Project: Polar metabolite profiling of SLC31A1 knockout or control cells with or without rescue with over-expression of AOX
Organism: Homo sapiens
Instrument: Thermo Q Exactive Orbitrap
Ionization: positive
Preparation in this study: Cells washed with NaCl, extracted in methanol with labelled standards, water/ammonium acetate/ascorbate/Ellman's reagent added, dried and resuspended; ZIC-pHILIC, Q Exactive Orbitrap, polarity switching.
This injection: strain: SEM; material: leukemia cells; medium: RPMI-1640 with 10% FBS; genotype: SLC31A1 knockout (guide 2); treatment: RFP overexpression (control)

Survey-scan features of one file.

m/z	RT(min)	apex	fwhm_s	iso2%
386.092	13.03	2.9e4	22	-
377.010	13.05	4.0e4	32	-
234.983	13.10	8.5e4	25	-
190.050	13.10	7.5e4	473	-
443.094	13.10	3.5e4	34	-
139.018	13.13	2.7e4	269	-
338.071	13.15	1.4e5	17	-
343.026	13.18	9.7e4	15	-
988.642	13.18	5.0e4	23	-
411.052	13.21	2.7e4	19	-
988.702	13.26	4.2e4	14	-
231.097	13.28	5.7e4	17	-
402.050	13.28	2.7e4	6	-
347.071	13.31	1.0e5	15	-
489.086	13.31	4.6e4	22	-
322.094	13.31	3.4e4	9	-
654.128	13.31	3.2e4	17	-
188.129	13.31	2.6e4	344	-
146.060	13.31	2.6e4	279	-
100.087	13.33	2.6e5	46	-
194.045	13.33	2.2e5	12	-
380.129	13.33	5.1e4	14	-
441.134	13.33	4.5e4	11	-
322.056	13.33	4.2e4	12	-
382.013	13.33	3.8e4	15	-
400.053	13.33	3.7e4	9	-
112.095	13.33	2.8e4	231	-
366.039	13.36	2.4e5	14	-
276.071	13.36	2.2e5	12	-
203.103	13.36	1.6e5	54	-
286.055	13.36	1.5e5	12	-
258.061	13.36	1.2e5	12	-
388.022	13.36	5.1e4	15	-
339.102	13.36	4.9e4	11	-
166.050	13.36	4.3e4	14	-
176.034	13.36	4.1e4	12	-
362.029	13.36	3.7e4	11	-
240.050	13.36	3.6e4	14	-
687.105	13.36	3.1e4	8	-
365.008	13.36	2.7e4	28	-
185.077	13.36	2.6e4	31	-
212.055	13.39	1.9e5	12	-
385.072	13.39	5.6e4	17	-
425.139	13.39	4.2e4	12	-
422.035	13.39	4.1e4	17	-
407.054	13.39	3.4e4	17	-
450.087	13.39	3.4e4	31	-
660.171	13.39	3.0e4	8	-
129.018	13.39	2.7e4	17	-
503.064	13.41	5.5e4	40	-
249.108	13.44	1.3e5	11	-
456.098	13.44	7.2e4	20	-
221.003	13.44	5.4e4	17	-
461.054	13.44	2.5e4	49	-
481.081	13.46	7.7e4	22	-
438.086	13.46	2.7e4	32	-
443.043	13.49	2.7e4	20	-
246.181	13.52	1.2e5	20	-
148.116	13.54	3.1e4	19	-
154.130	13.57	2.5e4	20	-
136.100	13.62	5.0e4	19	-
84.081	13.62	4.2e4	23	-
154.124	13.64	1.3e5	19	-
90.094	13.64	4.8e4	20	-
199.091	13.64	4.0e4	28	-
386.995	13.64	3.8e4	17	-
313.018	13.64	2.6e4	15	-
507.055	13.64	2.4e4	26	-
349.039	13.67	7.7e4	22	-
531.098	13.67	2.9e4	36	-
366.065	13.70	3.1e5	19	-
393.003	13.70	5.8e4	19	-
412.071	13.70	5.4e4	17	-
779.512	13.70	5.1e4	15	-
371.021	13.72	1.6e5	17	-
432.097	13.72	2.7e4	23	-
394.096	13.75	3.1e4	17	-
331.029	13.75	2.6e4	23	-
779.694	13.77	3.1e4	28	-
714.554	13.88	4.4e4	26	-
396.075	13.88	3.6e4	34	-
565.062	13.88	2.8e4	20	-
560.107	13.90	7.1e4	20	-
321.044	13.90	5.2e4	12	-
281.029	13.90	3.8e4	22	-
166.086	13.90	2.6e4	318	-
343.026	13.93	6.9e4	14	-
401.031	13.93	5.3e4	25	-
779.604	13.93	3.9e4	22	-
70.065	13.95	1.3e5	8	-
714.805	13.95	5.8e4	11	-
116.107	13.95	3.7e4	238	-
714.721	13.95	3.4e4	42	-
779.786	13.95	3.3e4	22	-
714.888	13.98	4.5e4	23	-
779.420	13.98	4.2e4	22	-
277.200	13.98	2.8e4	324	-
102.055	14.01	3.5e5	11	-
175.105	14.01	6.4e4	22	-
627.117	14.01	4.3e4	15	-
